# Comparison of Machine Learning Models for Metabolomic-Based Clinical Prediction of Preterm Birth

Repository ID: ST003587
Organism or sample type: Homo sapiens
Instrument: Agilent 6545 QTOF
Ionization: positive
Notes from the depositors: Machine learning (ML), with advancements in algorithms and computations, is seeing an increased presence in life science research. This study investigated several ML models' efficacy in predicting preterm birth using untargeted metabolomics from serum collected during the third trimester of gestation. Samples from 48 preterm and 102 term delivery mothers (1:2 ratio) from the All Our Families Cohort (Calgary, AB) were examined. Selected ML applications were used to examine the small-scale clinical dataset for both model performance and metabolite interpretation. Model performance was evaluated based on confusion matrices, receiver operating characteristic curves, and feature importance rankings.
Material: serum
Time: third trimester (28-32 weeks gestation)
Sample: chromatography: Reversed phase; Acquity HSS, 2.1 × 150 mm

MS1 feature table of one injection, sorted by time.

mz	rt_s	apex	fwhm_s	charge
141.983	760	9.1e2	24	-
460.267	761	1.3e3	24	-
387.181	761	9.4e2	3	-
533.379	763	7.9e2	4	-
487.337	764	1.5e3	3	1
431.169	764	7.5e2	3	-
561.411	764	2.7e3	5	1
296.293	765	1.4e3	4	-
409.327	765	8.9e2	3	-
535.323	767	1.8e3	3	1
491.309	767	9.1e2	3	-
558.397	767	1.1e3	3	1
552.633	769	1.7e3	15	-
502.387	771	1.7e3	3	1
479.311	771	8.9e2	4	-
492.372	774	4.2e3	3	-
514.444	774	3.8e3	3	1
521.418	774	2.5e3	6	1
582.205	776	8.6e2	2	1
584.486	777	1.5e3	5	1
554.174	777	1.4e3	2	1
559.129	777	1.2e3	2	1
539.427	778	8.8e2	7	-
605.375	778	1.9e3	3	1
511.335	778	1.5e3	5	1
535.333	778	1.5e3	7	1
613.367	778	1.3e3	6	1
519.400	778	1.1e3	6	1
581.375	778	7.7e2	4	-
559.393	778	3.1e3	3	1
541.384	778	2.5e3	4	1
519.306	778	1.7e3	3	1
535.395	778	9.2e2	6	-
613.441	778	9.1e2	5	-
633.467	778	7.8e2	5	1
489.353	779	4.1e3	4	1
437.192	779	1.8e3	8	-
543.399	779	1.4e3	5	1
516.372	779	1.4e3	4	-
558.470	779	1.3e3	4	1
586.502	779	1.3e3	6	-
158.963	779	3.1e3	8	-
90.976	779	2.9e3	5	-
493.325	779	1.8e3	5	1
140.068	780	2.1e3	7	-
281.247	780	1.1e3	4	-
541.444	780	1.0e3	4	1
401.135	780	9.2e2	4	-
317.268	780	8.3e2	4	-
515.368	780	4.4e3	5	-
537.350	780	1.4e3	5	1
539.367	780	1.4e3	5	-
449.140	780	1.1e3	5	-
675.378	780	1.0e3	4	1
107.966	780	9.6e2	18	-
469.325	780	8.2e2	5	-
491.308	780	7.6e2	4	-
517.384	781	1.4e3	5	1
397.215	782	2.4e3	9	-
354.192	783	7.8e2	9	-
396.222	783	1.2e3	9	-
407.331	784	9.0e2	8	-
90.507	784	2.1e3	4	-
514.444	784	2.0e3	4	-
469.387	784	1.7e3	5	1
98.961	785	3.6e3	4	-
143.959	785	3.6e3	4	-
99.968	785	1.8e3	4	-
139.987	785	1.2e3	4	-
103.955	785	3.7e3	5	-
145.954	785	1.6e3	3	-
140.995	785	1.3e3	3	-
460.268	785	9.0e2	3	1
101.964	785	7.5e2	4	-
100.956	785	1.2e3	4	-
406.328	786	3.8e3	8	-
243.941	786	1.1e3	94	-
639.454	787	9.8e2	4	1
294.937	787	8.5e2	99	-
90.976	787	2.0e3	4	-
617.473	787	2.0e3	4	-
489.353	787	1.9e3	4	-
535.333	787	1.8e3	4	1
493.325	788	1.1e3	4	1
557.377	788	2.2e3	3	1
589.442	788	2.1e3	4	1
615.457	788	2.3e3	4	1
140.068	788	2.0e3	6	-
561.410	788	1.1e3	6	1
463.374	788	1.1e3	4	1
539.366	788	9.2e2	6	1
495.340	788	8.2e2	6	-
457.325	788	8.2e2	4	-
541.383	789	9.5e2	5	1
517.347	789	9.2e2	3	-
281.247	789	9.1e2	4	-
611.424	789	8.7e2	4	-
607.390	789	5.3e3	3	1
675.377	789	9.9e2	3	1
558.471	789	1.8e3	4	1
423.343	790	7.5e2	3	-
339.181	790	3.0e3	8	1
407.169	791	1.6e3	8	1
341.177	791	9.3e2	8	-
383.205	792	8.1e2	8	-
517.384	792	1.7e3	9	1
460.267	795	1.2e3	37	-
430.912	799	8.4e2	81	-
409.234	801	9.2e2	5	-
409.233	809	8.7e2	4	-
105.953	821	2.2e3	95	-
483.306	822	8.5e2	4	-
365.134	834	1.6e3	73	-
494.564	839	1.3e3	79	1
633.148	840	7.6e2	4	1
382.223	846	1.3e3	5	-
640.548	846	1.0e3	3	1
617.473	846	4.5e3	4	1
542.476	846	2.4e3	4	1
341.197	846	1.0e3	4	1
541.382	846	8.9e2	4	-
245.879	852	1.5e3	26	-
418.327	853	1.7e3	5	1
441.403	853	1.1e3	5	1
396.346	854	1.1e3	5	-
243.884	856	4.0e3	26	-
306.893	859	8.7e2	24	-
286.905	863	1.1e3	27	-
585.268	864	1.0e3	5	1
145.984	864	8.2e2	85	-
103.955	864	5.0e3	97	-
413.264	866	9.9e2	5	1
124.087	866	2.0e3	84	-
284.910	868	2.7e3	26	-
393.296	869	1.6e3	5	1
629.233	873	2.6e3	5	1
607.251	874	4.0e3	5	1
306.096	874	9.3e2	4	-
663.170	874	8.0e2	8	-
285.121	875	2.6e3	5	-
603.219	875	2.3e3	4	1
605.234	875	1.3e3	4	1
867.368	876	1.2e3	4	1
682.215	877	8.7e2	7	1
641.189	877	5.4e3	7	1
74.937	881	7.3e2	13	-
338.341	882	2.8e3	7	1
92.503	882	1.4e3	11	-
70.495	883	8.7e2	9	-
91.008	883	2.2e3	12	-
188.978	883	2.0e3	15	-
57.934	883	1.2e3	14	-
147.952	883	1.1e3	14	-
92.005	883	1.3e3	10	-
116.971	883	8.0e2	18	-
128.962	884	2.0e3	13	-
87.936	884	1.9e3	14	-
84.945	884	2.4e3	16	-
71.990	884	1.2e3	10	-
85.941	884	5.2e3	14	-
78.999	884	1.1e3	9	-
284.910	885	5.4e3	12	1
142.991	885	3.3e3	15	-
117.959	885	1.8e3	14	-
302.897	885	8.8e2	8	-
126.967	885	4.8e3	14	1
115.964	885	4.6e3	13	-
101.964	885	4.5e3	13	-
124.964	885	3.0e3	11	-
113.947	885	1.1e3	16	-
114.956	885	5.0e3	14	-
102.954	885	1.1e3	13	-
160.948	886	1.6e3	11	-
494.809	886	9.9e2	10	-
111.020	886	9.4e2	15	-
141.983	886	3.1e3	14	-
116.952	886	2.1e3	13	-
125.972	886	1.3e3	13	-
86.941	886	9.9e2	13	-
138.980	886	1.6e3	9	-
144.962	887	8.9e2	14	-
75.945	887	8.4e2	14	-
252.972	887	1.4e3	24	-
396.345	887	8.7e2	22	-
453.783	888	8.4e2	11	-
296.293	889	8.8e2	15	-
684.201	891	4.9e3	19	1
317.267	891	2.0e3	11	1
614.533	891	1.6e3	17	1
281.247	891	4.2e3	6	-
619.489	891	4.0e3	11	1
299.257	891	1.3e3	6	-
653.426	898	2.7e3	13	1
90.507	903	3.4e3	1	-
104.106	903	1.9e3	1	-
166.084	903	1.4e3	1	-
118.122	903	1.5e3	1	-
441.296	903	8.3e2	1	-
365.134	903	7.8e2	2	-
216.922	903	9.1e2	1	-
226.950	904	1.9e3	1	-
684.201	905	3.5e3	1	-
686.199	905	1.5e3	1	-
619.489	905	1.2e3	1	-
122.053	936	4.3e3	49	-
924.013	947	3.6e3	37	-
122.053	991	4.4e3	180	-
924.013	1058	3.7e3	180	-
